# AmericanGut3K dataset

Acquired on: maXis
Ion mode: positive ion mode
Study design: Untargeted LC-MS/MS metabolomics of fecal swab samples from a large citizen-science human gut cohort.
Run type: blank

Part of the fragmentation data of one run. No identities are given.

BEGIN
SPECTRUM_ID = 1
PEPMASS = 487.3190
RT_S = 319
| mz | Abund |
| ----- | ----- |
| 99.9874 | 721 |
| 117.0741 | 944 |
| 140.9599 | 999 |
| 214.9991 | 999 |
| 216.1311 | 694 |
| 287.9023 | 749 |
| 351.9733 | 944 |
| 365.0350 | 777 |
| 383.1292 | 694 |
| 419.1759 | 721 |
| 420.1884 | 860 |
| 445.0746 | 916 |
| 461.1925 | 944 |
| 485.4777 | 804 |
END

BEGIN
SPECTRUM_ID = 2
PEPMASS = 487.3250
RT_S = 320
| mz | Abund |
| ----- | ----- |
| 93.0683 | 68 |
| 145.0306 | 78 |
| 208.9208 | 87 |
| 310.0446 | 74 |
| 323.0681 | 71 |
| 351.1913 | 103 |
| 356.3448 | 120 |
| 401.7163 | 71 |
| 419.9929 | 71 |
| 442.0322 | 129 |
| 442.1899 | 107 |
| 478.0232 | 91 |
| 478.9561 | 81 |
| 487.3228 | 999 |
END

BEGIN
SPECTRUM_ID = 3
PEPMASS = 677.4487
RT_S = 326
| mz | Abund |
| ----- | ----- |
| 203.0161 | 88 |
| 263.1932 | 67 |
| 310.8944 | 64 |
| 361.7409 | 64 |
| 404.0601 | 76 |
| 465.3476 | 88 |
| 469.8349 | 85 |
| 472.9956 | 123 |
| 603.9940 | 126 |
| 632.2913 | 135 |
| 637.0639 | 97 |
| 674.5160 | 105 |
| 674.8690 | 114 |
| 677.4468 | 999 |
END

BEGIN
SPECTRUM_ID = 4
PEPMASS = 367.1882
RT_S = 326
| mz | Abund |
| ----- | ----- |
| 81.0667 | 74 |
| 87.0430 | 61 |
| 123.1177 | 56 |
| 151.1140 | 58 |
| 165.8931 | 63 |
| 175.1369 | 74 |
| 189.1635 | 74 |
| 229.9428 | 71 |
| 333.2061 | 86 |
| 339.2150 | 84 |
| 365.1105 | 68 |
| 365.2334 | 76 |
| 365.2772 | 63 |
| 367.1854 | 999 |
END

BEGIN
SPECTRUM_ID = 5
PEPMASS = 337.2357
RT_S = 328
| mz | Abund |
| ----- | ----- |
| 97.0987 | 51 |
| 124.0858 | 82 |
| 133.1009 | 59 |
| 207.0267 | 85 |
| 218.0145 | 56 |
| 227.1155 | 56 |
| 238.9218 | 61 |
| 247.1220 | 79 |
| 275.1360 | 56 |
| 313.9140 | 56 |
| 314.8389 | 56 |
| 317.0410 | 59 |
| 335.1611 | 999 |
| 337.2309 | 556 |
END

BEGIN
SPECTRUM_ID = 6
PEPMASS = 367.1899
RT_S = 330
| mz | Abund |
| ----- | ----- |
| 143.9951 | 87 |
| 165.1308 | 49 |
| 209.1201 | 97 |
| 261.1592 | 107 |
| 272.9962 | 90 |
| 281.0476 | 58 |
| 291.2249 | 61 |
| 306.9315 | 95 |
| 307.0976 | 95 |
| 329.1691 | 92 |
| 347.2397 | 66 |
| 365.1109 | 66 |
| 367.1857 | 999 |
END

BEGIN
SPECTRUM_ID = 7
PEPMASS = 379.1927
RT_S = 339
| mz | Abund |
| ----- | ----- |
| 85.1016 | 75 |
| 89.0632 | 115 |
| 105.0334 | 69 |
| 141.1664 | 127 |
| 229.9181 | 75 |
| 237.1642 | 95 |
| 282.1993 | 66 |
| 289.8555 | 64 |
| 304.9205 | 61 |
| 319.0176 | 58 |
| 337.2043 | 64 |
| 377.1333 | 124 |
| 377.2020 | 170 |
| 379.1887 | 999 |
END

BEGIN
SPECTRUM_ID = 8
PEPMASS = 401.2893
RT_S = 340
| mz | Abund |
| ----- | ----- |
| 98.9871 | 80 |
| 113.0999 | 85 |
| 151.9782 | 64 |
| 223.9328 | 82 |
| 247.9329 | 74 |
| 265.9486 | 49 |
| 311.9516 | 56 |
| 336.1612 | 56 |
| 348.0801 | 85 |
| 367.9880 | 67 |
| 376.9924 | 159 |
| 399.3305 | 59 |
| 401.2864 | 999 |
END

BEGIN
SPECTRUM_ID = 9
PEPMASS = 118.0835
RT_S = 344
| mz | Abund |
| ----- | ----- |
| 106.0210 | 77 |
| 115.0519 | 47 |
| 118.0863 | 999 |
END

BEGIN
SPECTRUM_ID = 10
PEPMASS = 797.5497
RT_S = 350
| mz | Abund |
| ----- | ----- |
| 795.5414 | 999 |
| 797.5543 | 180 |
END

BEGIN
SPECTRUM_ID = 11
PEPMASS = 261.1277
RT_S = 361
| mz | Abund |
| ----- | ----- |
| 89.0570 | 126 |
| 91.0577 | 162 |
| 197.9784 | 84 |
| 229.2146 | 100 |
| 230.1564 | 52 |
| 255.8783 | 52 |
| 259.1431 | 81 |
| 261.1306 | 999 |
END

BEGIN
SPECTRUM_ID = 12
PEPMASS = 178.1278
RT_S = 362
| mz | Abund |
| ----- | ----- |
| 91.0508 | 259 |
| 119.0486 | 999 |
| 136.9265 | 341 |
| 153.9321 | 317 |
| 158.1100 | 376 |
END

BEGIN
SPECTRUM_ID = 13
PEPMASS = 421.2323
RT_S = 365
| mz | Abund |
| ----- | ----- |
| 108.0422 | 54 |
| 133.9699 | 59 |
| 146.9784 | 65 |
| 157.1206 | 54 |
| 204.0606 | 73 |
| 221.0585 | 75 |
| 222.0506 | 69 |
| 271.0675 | 78 |
| 288.2187 | 48 |
| 321.1417 | 302 |
| 372.8021 | 42 |
| 407.2988 | 55 |
| 419.0804 | 52 |
| 421.2372 | 999 |
END

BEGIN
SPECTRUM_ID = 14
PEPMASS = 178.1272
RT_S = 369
| mz | Abund |
| ----- | ----- |
| 119.0474 | 999 |
| 136.0839 | 229 |
| 150.9469 | 446 |
| 154.9466 | 540 |
END

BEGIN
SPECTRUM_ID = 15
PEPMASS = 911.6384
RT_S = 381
| mz | Abund |
| ----- | ----- |
| 225.0870 | 54 |
| 263.1542 | 78 |
| 298.2187 | 54 |
| 381.7664 | 56 |
| 404.1960 | 73 |
| 416.2402 | 78 |
| 568.6922 | 71 |
| 634.3780 | 54 |
| 688.3625 | 80 |
| 878.1044 | 78 |
| 905.2339 | 66 |
| 909.4595 | 78 |
| 909.6707 | 78 |
| 911.6323 | 999 |
END

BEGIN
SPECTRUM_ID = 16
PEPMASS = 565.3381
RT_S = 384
| mz | Abund |
| ----- | ----- |
| 129.0549 | 61 |
| 157.1252 | 42 |
| 185.0441 | 67 |
| 242.2854 | 65 |
| 265.1432 | 80 |
| 327.3384 | 44 |
| 392.0131 | 48 |
| 396.2940 | 42 |
| 464.9576 | 70 |
| 506.9875 | 42 |
| 560.8189 | 49 |
| 562.3002 | 86 |
| 562.3525 | 55 |
| 565.3348 | 999 |
END

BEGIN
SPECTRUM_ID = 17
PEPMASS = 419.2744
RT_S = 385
| mz | Abund |
| ----- | ----- |
| 87.0441 | 66 |
| 134.0882 | 69 |
| 136.0120 | 93 |
| 139.0414 | 129 |
| 142.9677 | 66 |
| 196.0871 | 111 |
| 232.9054 | 102 |
| 237.1106 | 78 |
| 293.1222 | 48 |
| 315.1788 | 54 |
| 357.2086 | 78 |
| 378.1886 | 75 |
| 391.3690 | 72 |
| 419.2760 | 999 |
END

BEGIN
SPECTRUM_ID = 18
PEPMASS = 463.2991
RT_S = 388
| mz | Abund |
| ----- | ----- |
| 95.0865 | 80 |
| 101.0950 | 87 |
| 147.1181 | 67 |
| 149.1296 | 64 |
| 204.1049 | 132 |
| 227.1116 | 100 |
| 264.9799 | 96 |
| 277.1638 | 77 |
| 337.1569 | 93 |
| 424.1267 | 58 |
| 426.9996 | 96 |
| 431.3596 | 93 |
| 445.2102 | 71 |
| 463.3058 | 999 |
END

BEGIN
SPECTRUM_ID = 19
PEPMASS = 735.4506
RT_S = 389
| mz | Abund |
| ----- | ----- |
| 119.0519 | 70 |
| 168.0693 | 84 |
| 175.1050 | 84 |
| 204.1290 | 73 |
| 280.2089 | 76 |
| 466.2924 | 81 |
| 632.3900 | 78 |
| 643.4673 | 89 |
| 675.1847 | 108 |
| 689.4458 | 154 |
| 691.3195 | 78 |
| 692.0042 | 73 |
| 733.1746 | 73 |
| 735.4575 | 999 |
END

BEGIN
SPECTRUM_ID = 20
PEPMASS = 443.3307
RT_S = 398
| mz | Abund |
| ----- | ----- |
| 126.0875 | 50 |
| 134.0953 | 68 |
| 141.0477 | 40 |
| 149.1328 | 49 |
| 186.1236 | 45 |
| 212.0334 | 36 |
| 281.2066 | 38 |
| 353.2280 | 43 |
| 381.0060 | 41 |
| 385.1780 | 43 |
| 405.8094 | 43 |
| 407.7755 | 40 |
| 413.1267 | 47 |
| 443.3350 | 999 |
END

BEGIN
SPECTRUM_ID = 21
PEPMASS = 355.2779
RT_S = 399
| mz | Abund |
| ----- | ----- |
| 79.0225 | 117 |
| 97.1016 | 148 |
| 133.9010 | 83 |
| 143.0871 | 114 |
| 183.1091 | 76 |
| 229.1955 | 93 |
| 231.0270 | 90 |
| 231.0538 | 79 |
| 231.1159 | 114 |
| 244.9847 | 76 |
| 313.2848 | 134 |
| 331.2997 | 424 |
| 353.2950 | 117 |
| 355.2808 | 999 |
END

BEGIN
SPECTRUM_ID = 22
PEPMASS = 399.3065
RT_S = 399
| mz | Abund |
| ----- | ----- |
| 133.9650 | 67 |
| 149.0884 | 55 |
| 182.1931 | 39 |
| 204.0854 | 46 |
| 216.0218 | 69 |
| 292.9435 | 55 |
| 307.0735 | 76 |
| 317.1714 | 69 |
| 319.3166 | 51 |
| 357.2128 | 55 |
| 376.9923 | 73 |
| 382.2984 | 48 |
| 393.9874 | 80 |
| 399.3078 | 999 |
END

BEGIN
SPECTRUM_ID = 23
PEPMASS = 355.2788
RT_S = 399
| mz | Abund |
| ----- | ----- |
| 113.0808 | 125 |
| 129.0715 | 76 |
| 155.9744 | 98 |
| 182.9684 | 63 |
| 251.2788 | 57 |
| 295.2935 | 90 |
| 310.3159 | 68 |
| 313.2862 | 79 |
| 331.2957 | 340 |
| 332.3133 | 103 |
| 349.3165 | 73 |
| 353.1842 | 87 |
| 353.4109 | 60 |
| 355.2833 | 999 |
END

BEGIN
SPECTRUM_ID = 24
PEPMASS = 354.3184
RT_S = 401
| mz | Abund |
| ----- | ----- |
| 83.0872 | 138 |
| 141.1087 | 121 |
| 176.1379 | 116 |
| 218.8920 | 146 |
| 253.1850 | 125 |
| 274.0983 | 138 |
| 293.0880 | 146 |
| 313.2878 | 202 |
| 331.2686 | 301 |
| 331.3029 | 999 |
| 332.3135 | 138 |
| 337.0141 | 116 |
| 352.1626 | 116 |
| 354.3191 | 314 |
END

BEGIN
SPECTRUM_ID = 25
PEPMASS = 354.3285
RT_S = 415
| mz | Abund |
| ----- | ----- |
| 75.0242 | 257 |
| 77.0019 | 213 |
| 85.0461 | 176 |
| 107.0443 | 294 |
| 127.0941 | 235 |
| 133.0996 | 176 |
| 138.0551 | 213 |
| 153.1308 | 206 |
| 171.0618 | 242 |
| 177.1597 | 213 |
| 313.2990 | 580 |
| 313.6996 | 213 |
| 331.3025 | 999 |
| 352.2836 | 213 |
END

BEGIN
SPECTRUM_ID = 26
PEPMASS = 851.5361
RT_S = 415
| mz | Abund |
| ----- | ----- |
| 87.0461 | 53 |
| 90.9773 | 53 |
| 121.0816 | 72 |
| 155.0663 | 63 |
| 156.9910 | 55 |
| 203.1177 | 55 |
| 217.1051 | 61 |
| 475.2876 | 72 |
| 655.3947 | 91 |
| 788.0086 | 65 |
| 805.5180 | 86 |
| 847.5859 | 72 |
| 848.5768 | 185 |
| 851.5389 | 999 |
END

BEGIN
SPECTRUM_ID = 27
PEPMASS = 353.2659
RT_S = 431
| mz | Abund |
| ----- | ----- |
| 79.0213 | 86 |
| 107.0581 | 107 |
| 180.0503 | 128 |
| 271.8365 | 86 |
| 310.0589 | 140 |
| 311.1289 | 92 |
| 313.2686 | 89 |
| 313.3021 | 324 |
| 329.2901 | 110 |
| 329.9542 | 101 |
| 331.2994 | 619 |
| 331.7456 | 80 |
| 332.2967 | 92 |
| 353.2692 | 999 |
END

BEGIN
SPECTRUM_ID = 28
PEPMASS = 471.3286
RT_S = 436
| mz | Abund |
| ----- | ----- |
| 108.9586 | 72 |
| 113.1316 | 54 |
| 130.0846 | 94 |
| 155.0613 | 54 |
| 164.9185 | 97 |
| 269.1498 | 72 |
| 289.0185 | 66 |
| 349.2262 | 136 |
| 415.0363 | 75 |
| 468.3348 | 91 |
| 468.3812 | 57 |
| 468.4805 | 75 |
| 469.3684 | 94 |
| 471.3344 | 999 |
END

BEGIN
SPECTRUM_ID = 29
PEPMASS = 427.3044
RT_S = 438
| mz | Abund |
| ----- | ----- |
| 146.0037 | 70 |
| 156.1690 | 65 |
| 203.2603 | 110 |
| 284.8191 | 43 |
| 285.8188 | 48 |
| 312.7754 | 46 |
| 337.3089 | 100 |
| 343.2035 | 54 |
| 425.2805 | 73 |
| 425.3447 | 59 |
| 427.3015 | 999 |
END

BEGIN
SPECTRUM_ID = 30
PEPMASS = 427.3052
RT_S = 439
| mz | Abund |
| ----- | ----- |
| 89.0513 | 96 |
| 127.1090 | 64 |
| 137.0076 | 59 |
| 175.8726 | 74 |
| 183.9590 | 77 |
| 229.9612 | 59 |
| 284.8355 | 116 |
| 288.1719 | 92 |
| 310.8334 | 69 |
| 319.2962 | 74 |
| 319.7508 | 59 |
| 384.2007 | 62 |
| 395.3041 | 64 |
| 427.3051 | 999 |
END

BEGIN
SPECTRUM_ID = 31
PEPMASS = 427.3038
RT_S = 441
| mz | Abund |
| ----- | ----- |
| 160.0737 | 55 |
| 167.0677 | 115 |
| 189.0132 | 57 |
| 240.1438 | 77 |
| 242.2853 | 60 |
| 367.2520 | 47 |
| 381.0400 | 49 |
| 385.2480 | 44 |
| 407.0380 | 82 |
| 423.2622 | 49 |
| 425.2967 | 148 |
| 425.3606 | 120 |
| 425.7911 | 52 |
| 427.3047 | 999 |
END

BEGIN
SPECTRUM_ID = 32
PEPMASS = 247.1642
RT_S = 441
| mz | Abund |
| ----- | ----- |
| 124.0858 | 999 |
| 125.0922 | 68 |
| 148.0869 | 65 |
| 189.1141 | 76 |
| 206.1443 | 62 |
| 212.1436 | 100 |
| 228.0588 | 68 |
| 247.1641 | 125 |
END

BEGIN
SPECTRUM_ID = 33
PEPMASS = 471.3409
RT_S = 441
| mz | Abund |
| ----- | ----- |
| 125.0994 | 999 |
| 173.0022 | 718 |
| 348.7943 | 624 |
| 455.2240 | 718 |
| 468.4375 | 562 |
| 468.5447 | 531 |
| 469.2829 | 749 |
| 469.3312 | 968 |
| 469.5154 | 812 |
END

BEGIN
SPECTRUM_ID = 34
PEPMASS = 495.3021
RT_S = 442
| mz | Abund |
| ----- | ----- |
| 162.9044 | 999 |
| 283.1703 | 396 |
| 311.1712 | 396 |
| 319.8711 | 276 |
| 430.2533 | 517 |
| 455.1529 | 293 |
| 477.2098 | 500 |
| 485.9570 | 672 |
| 495.3095 | 431 |
END

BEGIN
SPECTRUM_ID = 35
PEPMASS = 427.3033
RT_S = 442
| mz | Abund |
| ----- | ----- |
| 141.0027 | 52 |
| 255.2135 | 86 |
| 425.2743 | 121 |
| 427.3041 | 999 |
END

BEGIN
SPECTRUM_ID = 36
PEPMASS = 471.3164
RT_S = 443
| mz | Abund |
| ----- | ----- |
| 156.9622 | 555 |
| 212.9526 | 533 |
| 236.0518 | 799 |
| 240.9384 | 644 |
| 301.9709 | 444 |
| 324.7242 | 378 |
| 327.7999 | 999 |
| 342.7621 | 599 |
| 423.0354 | 733 |
| 455.1737 | 555 |
| 468.2923 | 466 |
| 468.5542 | 489 |
| 469.2600 | 555 |
END

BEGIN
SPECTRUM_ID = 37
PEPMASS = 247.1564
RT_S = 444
| mz | Abund |
| ----- | ----- |
| 83.0522 | 100 |
| 116.9657 | 80 |
| 124.0611 | 77 |
| 124.0872 | 999 |
| 125.0860 | 103 |
| 148.0834 | 100 |
| 160.9549 | 77 |
| 165.1083 | 183 |
END

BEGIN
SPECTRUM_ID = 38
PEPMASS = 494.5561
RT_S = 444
| mz | Abund |
| ----- | ----- |
| 87.0449 | 999 |
| 178.1623 | 566 |
| 194.9739 | 383 |
| 203.1323 | 399 |
| 223.1044 | 366 |
| 267.1637 | 500 |
| 334.9618 | 383 |
| 419.4136 | 533 |
| 443.3518 | 383 |
| 450.2773 | 333 |
| 474.9380 | 399 |
| 476.2907 | 416 |
| 478.9936 | 516 |
| 492.2886 | 333 |
END

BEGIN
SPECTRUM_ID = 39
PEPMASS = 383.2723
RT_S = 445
| mz | Abund |
| ----- | ----- |
| 125.9336 | 64 |
| 179.1493 | 86 |
| 181.1505 | 66 |
| 188.0192 | 66 |
| 295.9246 | 81 |
| 297.2545 | 78 |
| 321.1690 | 93 |
| 322.0631 | 69 |
| 349.1910 | 64 |
| 364.3290 | 91 |
| 381.1224 | 88 |
| 381.2065 | 81 |
| 381.3432 | 73 |
| 383.2772 | 999 |
END

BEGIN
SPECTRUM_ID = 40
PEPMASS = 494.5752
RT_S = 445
| mz | Abund |
| ----- | ----- |
| 80.9358 | 999 |
| 128.1098 | 940 |
| 155.0071 | 823 |
| 162.9036 | 500 |
| 202.9491 | 529 |
| 229.2121 | 558 |
| 363.7692 | 764 |
| 378.3254 | 646 |
| 430.7693 | 587 |
| 451.3730 | 646 |
| 467.3813 | 558 |
| 491.2427 | 793 |
| 491.5402 | 558 |
| 492.5321 | 529 |
END

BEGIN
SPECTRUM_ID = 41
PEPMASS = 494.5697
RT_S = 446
| mz | Abund |
| ----- | ----- |
| 85.1020 | 61 |
| 98.9836 | 66 |
| 133.0826 | 138 |
| 315.2283 | 90 |
| 316.1497 | 64 |
| 317.7825 | 69 |
| 353.2365 | 93 |
| 365.1277 | 109 |
| 369.0078 | 56 |
| 378.2325 | 56 |
| 437.2466 | 80 |
| 438.0725 | 56 |
| 492.0329 | 66 |
| 494.5688 | 999 |
END

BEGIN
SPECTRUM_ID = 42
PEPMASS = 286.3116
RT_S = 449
| mz | Abund |
| ----- | ----- |
| 208.0190 | 68 |
| 240.2488 | 83 |
| 286.3098 | 999 |
END

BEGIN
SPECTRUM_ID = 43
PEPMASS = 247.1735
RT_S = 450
| mz | Abund |
| ----- | ----- |
| 124.0857 | 999 |
| 125.0819 | 158 |
| 126.0857 | 62 |
| 148.0890 | 134 |
| 165.1119 | 83 |
| 189.1136 | 86 |
| 201.0807 | 62 |
| 206.1493 | 137 |
END

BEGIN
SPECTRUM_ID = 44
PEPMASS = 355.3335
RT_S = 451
| mz | Abund |
| ----- | ----- |
| 77.0017 | 106 |
| 99.0616 | 98 |
| 113.0748 | 92 |
| 117.0721 | 103 |
| 132.0965 | 119 |
| 147.0821 | 201 |
| 299.1022 | 100 |
| 313.2911 | 261 |
| 314.2871 | 100 |
| 331.3053 | 999 |
| 332.3006 | 138 |
| 349.3163 | 128 |
| 353.7972 | 100 |
| 355.3292 | 187 |
END

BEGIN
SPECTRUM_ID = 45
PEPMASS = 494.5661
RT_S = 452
| mz | Abund |
| ----- | ----- |
| 89.0647 | 42 |
| 97.0667 | 39 |
| 98.9845 | 47 |
| 154.0759 | 42 |
| 173.1299 | 34 |
| 177.1152 | 36 |
| 198.0697 | 53 |
| 271.3248 | 53 |
| 359.1529 | 45 |
| 377.2303 | 50 |
| 395.1872 | 36 |
| 492.4126 | 50 |
| 492.4968 | 53 |
| 494.5701 | 999 |
END

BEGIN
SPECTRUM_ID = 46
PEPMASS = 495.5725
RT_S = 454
| mz | Abund |
| ----- | ----- |
| 85.1025 | 118 |
| 89.0607 | 83 |
| 98.9856 | 205 |
| 148.1112 | 108 |
| 173.0169 | 163 |
| 227.0822 | 94 |
| 270.3167 | 97 |
| 283.2626 | 104 |
| 469.8264 | 108 |
| 492.2621 | 114 |
| 492.3988 | 180 |
| 493.2297 | 128 |
| 494.0472 | 108 |
| 495.5748 | 999 |
END

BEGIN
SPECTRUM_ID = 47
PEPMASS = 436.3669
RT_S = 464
| mz | Abund |
| ----- | ----- |
| 85.1033 | 118 |
| 98.9842 | 999 |
| 100.8556 | 62 |
| 116.9989 | 59 |
| 176.9841 | 65 |
| 184.9939 | 95 |
| 197.9961 | 115 |
| 215.0049 | 103 |
| 269.7982 | 62 |
| 290.9279 | 68 |
| 333.3113 | 65 |
| 371.1893 | 92 |
END

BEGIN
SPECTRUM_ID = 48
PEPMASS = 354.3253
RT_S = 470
| mz | Abund |
| ----- | ----- |
| 77.0051 | 159 |
| 113.0749 | 127 |
| 117.0696 | 121 |
| 129.0719 | 92 |
| 135.0821 | 113 |
| 147.0859 | 208 |
| 295.2757 | 124 |
| 303.0220 | 124 |
| 313.2542 | 104 |
| 313.2957 | 399 |
| 314.2919 | 115 |
| 331.3028 | 999 |
| 332.3050 | 292 |
| 349.3021 | 139 |
END

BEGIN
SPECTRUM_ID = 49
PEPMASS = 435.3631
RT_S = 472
| mz | Abund |
| ----- | ----- |
| 85.0993 | 69 |
| 98.0938 | 75 |
| 98.9838 | 999 |
| 113.1357 | 57 |
| 116.9965 | 59 |
| 182.0943 | 77 |
| 214.9935 | 75 |
| 267.1678 | 83 |
| 284.2792 | 53 |
| 313.2520 | 57 |
| 381.1776 | 55 |
| 418.3304 | 59 |
| 426.7916 | 57 |
| 433.2690 | 63 |
END

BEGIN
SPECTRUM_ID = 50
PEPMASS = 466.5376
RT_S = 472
| mz | Abund |
| ----- | ----- |
| 162.1326 | 71 |
| 183.1704 | 71 |
| 191.1445 | 145 |
| 227.2098 | 158 |
| 231.1668 | 103 |
| 232.1263 | 113 |
| 311.7557 | 91 |
| 341.2872 | 94 |
| 399.7967 | 81 |
| 407.2154 | 110 |
| 427.3205 | 91 |
| 462.9680 | 110 |
| 464.2720 | 71 |
| 466.5403 | 999 |
END

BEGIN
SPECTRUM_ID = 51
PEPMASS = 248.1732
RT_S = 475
| mz | Abund |
| ----- | ----- |
| 124.0873 | 999 |
| 148.0864 | 101 |
| 190.1122 | 52 |
| 194.0821 | 110 |
| 206.1336 | 55 |
| 214.1239 | 70 |
| 248.1745 | 80 |
END

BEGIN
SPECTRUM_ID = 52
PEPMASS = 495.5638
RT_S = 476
| mz | Abund |
| ----- | ----- |
| 112.1207 | 84 |
| 123.1208 | 56 |
| 221.9701 | 69 |
| 222.9339 | 74 |
| 227.2297 | 61 |
| 268.1872 | 64 |
| 280.9869 | 74 |
| 284.8261 | 69 |
| 285.1785 | 64 |
| 397.0417 | 69 |
| 435.3546 | 74 |
| 440.3200 | 64 |
| 452.7709 | 74 |
| 495.5693 | 999 |
END

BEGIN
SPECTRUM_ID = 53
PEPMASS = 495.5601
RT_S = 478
| mz | Abund |
| ----- | ----- |
| 85.1002 | 596 |
| 98.9834 | 557 |
| 123.0425 | 538 |
| 162.9117 | 519 |
| 178.1166 | 557 |
| 229.1342 | 711 |
| 270.2853 | 999 |
| 311.1759 | 442 |
| 339.2848 | 557 |
| 379.1026 | 461 |
| 422.7275 | 480 |
| 432.2236 | 480 |
| 435.3590 | 845 |
| 493.5709 | 576 |
END

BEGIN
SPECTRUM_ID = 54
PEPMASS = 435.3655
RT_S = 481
| mz | Abund |
| ----- | ----- |
| 98.9841 | 999 |
| 116.9954 | 214 |
| 196.9772 | 76 |
| 199.2078 | 58 |
| 217.1993 | 90 |
| 231.0013 | 138 |
| 247.0130 | 71 |
| 265.0941 | 74 |
| 267.1601 | 117 |
| 288.2411 | 83 |
| 350.2739 | 78 |
| 381.1553 | 62 |
| 432.3328 | 58 |
| 433.3123 | 76 |
END

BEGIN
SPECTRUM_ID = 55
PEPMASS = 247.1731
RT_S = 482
| mz | Abund |
| ----- | ----- |
| 98.1133 | 135 |
| 124.0862 | 999 |
| 125.0809 | 138 |
| 148.0832 | 69 |
| 203.8014 | 111 |
| 224.1525 | 81 |
END

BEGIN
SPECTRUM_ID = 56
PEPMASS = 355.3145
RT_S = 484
| mz | Abund |
| ----- | ----- |
| 75.0266 | 167 |
| 95.0173 | 150 |
| 99.1118 | 86 |
| 107.0516 | 86 |
| 115.0576 | 104 |
| 127.1011 | 141 |
| 131.0886 | 101 |
| 245.1170 | 98 |
| 295.2934 | 83 |
| 296.2794 | 127 |
| 312.2747 | 101 |
| 313.2910 | 233 |
| 331.3047 | 999 |
| 332.3170 | 115 |
END

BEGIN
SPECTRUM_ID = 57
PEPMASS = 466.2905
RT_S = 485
| mz | Abund |
| ----- | ----- |
| 97.1056 | 394 |
| 135.1160 | 378 |
| 150.1416 | 666 |
| 195.1170 | 530 |
| 223.1557 | 590 |
| 226.9453 | 409 |
| 242.2830 | 999 |
| 266.0188 | 484 |
| 267.1509 | 439 |
| 311.1834 | 454 |
| 413.8793 | 454 |
| 444.3569 | 378 |
| 463.3079 | 893 |
| 464.2245 | 484 |
END

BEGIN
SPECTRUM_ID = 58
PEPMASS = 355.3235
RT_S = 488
| mz | Abund |
| ----- | ----- |
| 77.0047 | 241 |
| 93.0345 | 63 |
| 99.1143 | 71 |
| 114.0741 | 59 |
| 165.0943 | 78 |
| 191.1430 | 61 |
| 312.2961 | 73 |
| 312.3333 | 65 |
| 313.2965 | 130 |
| 315.8083 | 61 |
| 331.3024 | 999 |
| 332.3077 | 520 |
| 353.2584 | 86 |
| 355.3229 | 145 |
END

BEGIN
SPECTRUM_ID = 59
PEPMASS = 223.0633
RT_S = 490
| mz | Abund |
| ----- | ----- |
| 95.0859 | 298 |
| 149.1223 | 411 |
| 155.9760 | 419 |
| 156.9873 | 379 |
| 158.9064 | 210 |
| 200.9702 | 370 |
| 205.1929 | 701 |
| 207.0336 | 781 |
| 207.0783 | 226 |
| 207.2093 | 218 |
| 208.0321 | 346 |
| 210.0084 | 210 |
| 211.0008 | 201 |
| 223.0657 | 999 |
END

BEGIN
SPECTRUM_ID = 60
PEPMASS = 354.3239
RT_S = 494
| mz | Abund |
| ----- | ----- |
| 75.0253 | 74 |
| 77.0074 | 72 |
| 109.1028 | 74 |
| 139.1465 | 112 |
| 145.1004 | 69 |
| 207.1389 | 76 |
| 286.2785 | 91 |
| 291.2108 | 69 |
| 313.2896 | 174 |
| 331.3039 | 999 |
| 332.3042 | 155 |
| 334.1165 | 74 |
| 349.3154 | 126 |
| 354.3201 | 348 |
END

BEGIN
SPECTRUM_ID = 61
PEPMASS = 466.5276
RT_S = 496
| mz | Abund |
| ----- | ----- |
| 126.0186 | 412 |
| 177.1643 | 698 |
| 197.1556 | 396 |
| 205.1669 | 650 |
| 208.0167 | 508 |
| 224.0667 | 412 |
| 227.1990 | 396 |
| 242.2860 | 999 |
| 248.0925 | 444 |
| 267.1416 | 523 |
| 285.8311 | 396 |
| 287.1623 | 381 |
| 288.1571 | 476 |
| 464.2849 | 396 |
END

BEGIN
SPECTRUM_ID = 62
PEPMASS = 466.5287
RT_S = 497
| mz | Abund |
| ----- | ----- |
| 85.9508 | 386 |
| 109.1024 | 999 |
| 131.9717 | 455 |
| 173.0085 | 596 |
| 175.1557 | 543 |
| 185.1359 | 386 |
| 208.0640 | 438 |
| 224.0566 | 648 |
| 262.1019 | 578 |
| 274.0760 | 455 |
| 283.2646 | 613 |
| 362.7299 | 438 |
| 384.7239 | 578 |
| 443.2447 | 438 |
END

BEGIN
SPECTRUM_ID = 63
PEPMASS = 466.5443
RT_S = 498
| mz | Abund |
| ----- | ----- |
| 163.1182 | 999 |
| 167.0429 | 609 |
| 203.1801 | 560 |
| 214.2577 | 707 |
| 226.0512 | 634 |
| 227.2055 | 755 |
| 228.2326 | 585 |
| 239.1470 | 853 |
| 283.2236 | 634 |
| 287.0974 | 609 |
| 341.2798 | 658 |
| 351.1854 | 975 |
| 391.2051 | 828 |
| 407.2386 | 585 |
END

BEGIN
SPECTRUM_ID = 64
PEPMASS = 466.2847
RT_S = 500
| mz | Abund |
| ----- | ----- |
| 90.9768 | 275 |
| 126.0240 | 999 |
| 140.0609 | 221 |
| 151.1650 | 275 |
| 155.0076 | 198 |
| 173.1025 | 183 |
| 187.1438 | 206 |
| 208.0637 | 175 |
| 223.0585 | 175 |
| 227.0477 | 229 |
| 279.2311 | 335 |
| 298.0794 | 198 |
| 440.1539 | 320 |
| 464.0565 | 198 |
END

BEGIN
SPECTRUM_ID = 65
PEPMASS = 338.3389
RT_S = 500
| mz | Abund |
| ----- | ----- |
| 83.0842 | 86 |
| 121.0977 | 74 |
| 125.0950 | 90 |
| 125.1327 | 102 |
| 128.1130 | 90 |
| 135.1176 | 92 |
| 171.1413 | 74 |
| 184.1621 | 74 |
| 237.2245 | 86 |
| 249.9066 | 86 |
| 285.0182 | 95 |
| 311.2284 | 69 |
| 321.3191 | 86 |
| 338.3392 | 999 |
END

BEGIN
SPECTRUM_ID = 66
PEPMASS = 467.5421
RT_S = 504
| mz | Abund |
| ----- | ----- |
| 89.0628 | 93 |
| 94.0835 | 90 |
| 97.0697 | 85 |
| 135.1119 | 79 |
| 155.0837 | 79 |
| 163.1533 | 107 |
| 164.9237 | 77 |
| 167.0643 | 88 |
| 242.2749 | 77 |
| 243.0334 | 90 |
| 342.3003 | 85 |
| 458.8743 | 104 |
| 464.2780 | 93 |
| 467.5361 | 999 |
END

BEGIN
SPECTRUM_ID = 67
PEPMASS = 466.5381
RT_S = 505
| mz | Abund |
| ----- | ----- |
| 86.0970 | 109 |
| 116.9925 | 103 |
| 133.0851 | 71 |
| 144.9614 | 68 |
| 154.0837 | 98 |
| 180.0515 | 118 |
| 187.0874 | 89 |
| 201.1674 | 89 |
| 283.1674 | 112 |
| 303.1981 | 83 |
| 345.1859 | 83 |
| 345.2316 | 71 |
| 371.2474 | 71 |
| 466.5321 | 999 |
END

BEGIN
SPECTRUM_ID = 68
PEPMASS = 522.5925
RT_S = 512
| mz | Abund |
| ----- | ----- |
| 190.9049 | 23 |
| 268.2974 | 20 |
| 273.1878 | 16 |
| 283.0448 | 16 |
| 331.1847 | 12 |
| 359.3124 | 13 |
| 387.1122 | 14 |
| 410.7073 | 17 |
| 459.2990 | 15 |
| 460.3797 | 17 |
| 520.3781 | 13 |
| 520.5788 | 17 |
| 521.0311 | 15 |
| 522.5973 | 999 |
END

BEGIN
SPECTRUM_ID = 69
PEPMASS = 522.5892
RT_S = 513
| mz | Abund |
| ----- | ----- |
| 89.0594 | 541 |
| 90.0520 | 562 |
| 115.0815 | 812 |
| 127.1146 | 604 |
| 162.9041 | 541 |
| 234.0560 | 562 |
| 250.1427 | 646 |
| 275.1991 | 916 |
| 299.0611 | 687 |
| 363.1810 | 687 |
| 495.8452 | 979 |
| 508.4543 | 541 |
| 519.3465 | 999 |
| 520.5806 | 812 |
END

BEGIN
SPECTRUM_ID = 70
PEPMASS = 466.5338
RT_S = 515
| mz | Abund |
| ----- | ----- |
| 89.0595 | 57 |
| 90.9749 | 47 |
| 190.1621 | 43 |
| 195.0611 | 45 |
| 203.1857 | 45 |
| 223.0168 | 41 |
| 270.3164 | 57 |
| 290.0782 | 82 |
| 371.2395 | 76 |
| 373.8044 | 49 |
| 407.2397 | 45 |
| 427.1777 | 45 |
| 449.2870 | 121 |
| 466.5374 | 999 |
END

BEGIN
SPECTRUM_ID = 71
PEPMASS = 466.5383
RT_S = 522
| mz | Abund |
| ----- | ----- |
| 95.0860 | 39 |
| 100.0843 | 31 |
| 127.0217 | 30 |
| 135.1119 | 35 |
| 189.1705 | 38 |
| 215.1803 | 32 |
| 267.9979 | 35 |
| 277.0583 | 36 |
| 311.1646 | 32 |
| 341.2749 | 44 |
| 384.7405 | 35 |
| 407.2335 | 38 |
| 425.2892 | 38 |
| 466.5370 | 999 |
END

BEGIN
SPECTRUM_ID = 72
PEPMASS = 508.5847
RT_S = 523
| mz | Abund |
| ----- | ----- |
| 99.0774 | 124 |
| 233.1709 | 107 |
| 234.1816 | 107 |
| 257.2717 | 81 |
| 282.2890 | 111 |
| 311.2952 | 85 |
| 338.1643 | 81 |
| 340.3406 | 85 |
| 346.2665 | 111 |
| 406.7598 | 75 |
| 504.5106 | 78 |
| 505.3306 | 130 |
| 505.3546 | 202 |
| 508.5822 | 999 |
END

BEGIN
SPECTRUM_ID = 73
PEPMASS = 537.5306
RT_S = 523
| mz | Abund |
| ----- | ----- |
| 81.0323 | 96 |
| 87.0414 | 90 |
| 117.0813 | 99 |
| 145.0950 | 102 |
| 185.1536 | 93 |
| 190.9024 | 93 |
| 198.9175 | 105 |
| 268.1387 | 132 |
| 281.2923 | 96 |
| 282.2800 | 999 |
| 283.2787 | 176 |
| 297.0718 | 105 |
| 299.3100 | 123 |
| 509.3997 | 93 |
END

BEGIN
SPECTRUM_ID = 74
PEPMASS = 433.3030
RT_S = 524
| mz | Abund |
| ----- | ----- |
| 98.9835 | 999 |
| 116.9932 | 108 |
| 178.9985 | 43 |
| 194.9963 | 44 |
| 197.0103 | 48 |
| 267.1783 | 65 |
| 415.2487 | 51 |
| 431.3620 | 53 |
| 433.3005 | 209 |
END

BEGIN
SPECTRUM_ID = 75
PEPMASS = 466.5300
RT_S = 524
| mz | Abund |
| ----- | ----- |
| 99.0790 | 44 |
| 126.0206 | 38 |
| 143.0623 | 45 |
| 164.1507 | 39 |
| 189.1612 | 48 |
| 214.2571 | 51 |
| 225.0544 | 48 |
| 231.2055 | 35 |
| 242.2809 | 35 |
| 286.0095 | 42 |
| 347.1891 | 50 |
| 394.2375 | 48 |
| 464.3063 | 95 |
| 466.5328 | 999 |
END

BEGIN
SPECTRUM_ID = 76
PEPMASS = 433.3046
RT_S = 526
| mz | Abund |
| ----- | ----- |
| 98.9842 | 999 |
| 180.9839 | 165 |
| 194.9875 | 58 |
| 197.0098 | 96 |
| 213.0104 | 153 |
| 229.0041 | 78 |
| 230.9951 | 58 |
| 247.0135 | 63 |
| 267.1702 | 99 |
| 362.2884 | 44 |
| 430.3431 | 58 |
| 431.3513 | 97 |
END

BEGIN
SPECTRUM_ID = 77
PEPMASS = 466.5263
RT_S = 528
| mz | Abund |
| ----- | ----- |
| 126.0360 | 743 |
| 133.0902 | 674 |
| 161.1333 | 534 |
| 177.9584 | 651 |
| 201.1844 | 488 |
| 210.0086 | 743 |
| 227.1648 | 465 |
| 245.2204 | 720 |
| 270.3146 | 511 |
| 282.2985 | 488 |
| 290.0195 | 534 |
| 301.0606 | 674 |
| 323.2705 | 581 |
| 377.7331 | 999 |
END

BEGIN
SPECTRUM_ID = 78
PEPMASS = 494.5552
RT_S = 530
| mz | Abund |
| ----- | ----- |
| 85.1032 | 226 |
| 98.9848 | 999 |
| 124.0734 | 207 |
| 145.0903 | 302 |
| 242.2882 | 198 |
| 317.1735 | 217 |
| 325.0877 | 226 |
| 375.2455 | 179 |
| 403.8271 | 245 |
| 492.3160 | 207 |
| 492.5135 | 255 |
| 492.5564 | 207 |
END

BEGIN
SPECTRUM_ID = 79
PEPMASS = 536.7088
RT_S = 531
| mz | Abund |
| ----- | ----- |
| 257.2426 | 86 |
| 281.2972 | 321 |
| 282.2803 | 999 |
| 283.2821 | 266 |
| 284.8040 | 82 |
| 301.2105 | 98 |
| 320.2346 | 86 |
| 371.1056 | 254 |
| 371.8239 | 95 |
| 373.0980 | 104 |
| 408.0376 | 92 |
| 447.0878 | 92 |
| 515.5082 | 86 |
| 534.5191 | 98 |
END

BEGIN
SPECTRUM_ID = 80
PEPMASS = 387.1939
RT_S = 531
| mz | Abund |
| ----- | ----- |
| 145.0641 | 333 |
| 249.0125 | 222 |
| 249.0756 | 414 |
| 283.1456 | 232 |
| 323.3216 | 212 |
| 338.3359 | 182 |
| 339.3440 | 293 |
| 341.1960 | 999 |
| 353.1732 | 182 |
| 385.1228 | 202 |
| 385.2467 | 424 |
| 385.2906 | 504 |
END

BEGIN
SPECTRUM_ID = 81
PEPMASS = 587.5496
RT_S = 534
| mz | Abund |
| ----- | ----- |
| 190.9054 | 48 |
| 240.2366 | 41 |
| 254.9074 | 50 |
| 322.0920 | 51 |
| 349.2666 | 51 |
| 369.3557 | 51 |
| 417.8598 | 74 |
| 475.9832 | 120 |
| 542.2994 | 58 |
| 558.0349 | 51 |
| 560.8745 | 41 |
| 584.5820 | 46 |
| 586.0229 | 101 |
| 587.5536 | 999 |
END

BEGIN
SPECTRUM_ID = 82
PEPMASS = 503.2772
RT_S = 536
| mz | Abund |
| ----- | ----- |
| 75.0990 | 120 |
| 117.0961 | 79 |
| 139.0607 | 96 |
| 180.9124 | 79 |
| 187.1522 | 117 |
| 273.1850 | 141 |
| 307.1876 | 82 |
| 354.1075 | 82 |
| 415.2180 | 82 |
| 457.2824 | 240 |
| 500.3370 | 82 |
| 500.3850 | 113 |
| 501.3499 | 86 |
| 503.2772 | 999 |
END

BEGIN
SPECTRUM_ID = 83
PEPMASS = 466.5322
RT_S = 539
| mz | Abund |
| ----- | ----- |
| 133.1010 | 30 |
| 151.0599 | 31 |
| 173.1334 | 31 |
| 208.0333 | 24 |
| 282.8158 | 25 |
| 283.1747 | 37 |
| 303.1461 | 26 |
| 319.1870 | 30 |
| 324.2770 | 22 |
| 330.1736 | 24 |
| 410.2154 | 23 |
| 450.4177 | 29 |
| 464.2864 | 46 |
| 466.5341 | 999 |
END

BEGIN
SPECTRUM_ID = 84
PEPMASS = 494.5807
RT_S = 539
| mz | Abund |
| ----- | ----- |
| 87.0449 | 311 |
| 98.9867 | 999 |
| 127.0765 | 279 |
| 133.0883 | 365 |
| 187.0433 | 365 |
| 270.2314 | 419 |
| 270.2607 | 301 |
| 339.3573 | 269 |
| 364.7795 | 355 |
| 375.2507 | 279 |
| 379.1035 | 279 |
| 436.3667 | 355 |
| 441.3837 | 462 |
| 463.8787 | 290 |
END

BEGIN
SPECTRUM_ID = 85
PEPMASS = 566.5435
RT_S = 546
| mz | Abund |
| ----- | ----- |
| 281.2967 | 143 |
| 282.2787 | 868 |
| 283.2829 | 162 |
| 299.3038 | 172 |
| 309.3248 | 131 |
| 310.3110 | 999 |
| 311.3125 | 195 |
| 327.3366 | 150 |
END

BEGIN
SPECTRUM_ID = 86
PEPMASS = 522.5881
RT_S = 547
| mz | Abund |
| ----- | ----- |
| 141.0963 | 188 |
| 178.1279 | 166 |
| 190.9006 | 999 |
| 191.9011 | 303 |
| 223.0633 | 177 |
| 224.0629 | 286 |
| 267.8785 | 388 |
| 290.8298 | 177 |
| 359.8144 | 200 |
| 386.9954 | 171 |
| 398.2151 | 177 |
| 477.8220 | 206 |
| 479.3160 | 308 |
| 520.5864 | 457 |
END

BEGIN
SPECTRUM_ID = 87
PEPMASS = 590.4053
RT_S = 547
| mz | Abund |
| ----- | ----- |
| 215.1460 | 85 |
| 273.1927 | 59 |
| 310.3096 | 202 |
| 325.2067 | 55 |
| 531.2314 | 76 |
| 574.5878 | 59 |
| 587.4182 | 57 |
| 587.5467 | 999 |
| 588.3089 | 65 |
| 588.3881 | 96 |
| 588.5561 | 581 |
| 588.7664 | 68 |
| 588.8863 | 62 |
| 590.3973 | 199 |
END

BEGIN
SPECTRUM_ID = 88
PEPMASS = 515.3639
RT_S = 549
| mz | Abund |
| ----- | ----- |
| 98.9810 | 113 |
| 153.0925 | 76 |
| 167.0574 | 123 |
| 228.1199 | 100 |
| 256.2573 | 163 |
| 270.2820 | 86 |
| 283.0355 | 86 |
| 290.8298 | 183 |
| 431.3493 | 100 |
| 473.2646 | 96 |
| 505.2964 | 133 |
| 512.5051 | 183 |
| 513.5121 | 159 |
| 515.3585 | 999 |
END

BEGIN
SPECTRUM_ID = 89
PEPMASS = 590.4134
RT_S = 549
| mz | Abund |
| ----- | ----- |
| 117.0911 | 181 |
| 203.1307 | 111 |
| 228.7484 | 87 |
| 294.2485 | 55 |
| 310.3083 | 152 |
| 327.3381 | 106 |
| 432.3036 | 64 |
| 527.2897 | 72 |
| 587.4583 | 60 |
| 587.5493 | 999 |
| 588.3705 | 96 |
| 588.5494 | 518 |
| 588.8911 | 103 |
| 590.4060 | 251 |
END

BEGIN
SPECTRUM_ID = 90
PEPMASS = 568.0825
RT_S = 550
| mz | Abund |
| ----- | ----- |
| 117.0909 | 58 |
| 175.1330 | 66 |
| 281.2946 | 149 |
| 282.2798 | 831 |
| 283.2822 | 199 |
| 299.3066 | 205 |
| 300.3102 | 58 |
| 309.3281 | 84 |
| 310.3092 | 738 |
| 311.3136 | 146 |
| 327.3368 | 123 |
| 565.5672 | 999 |
| 566.5735 | 291 |
END

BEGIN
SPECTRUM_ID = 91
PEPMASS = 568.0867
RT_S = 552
| mz | Abund |
| ----- | ----- |
| 281.2971 | 178 |
| 282.2784 | 906 |
| 283.2840 | 179 |
| 299.3065 | 228 |
| 300.3063 | 73 |
| 309.3269 | 154 |
| 310.3103 | 894 |
| 311.3139 | 193 |
| 327.3355 | 195 |
| 565.5667 | 999 |
| 566.5717 | 490 |
END
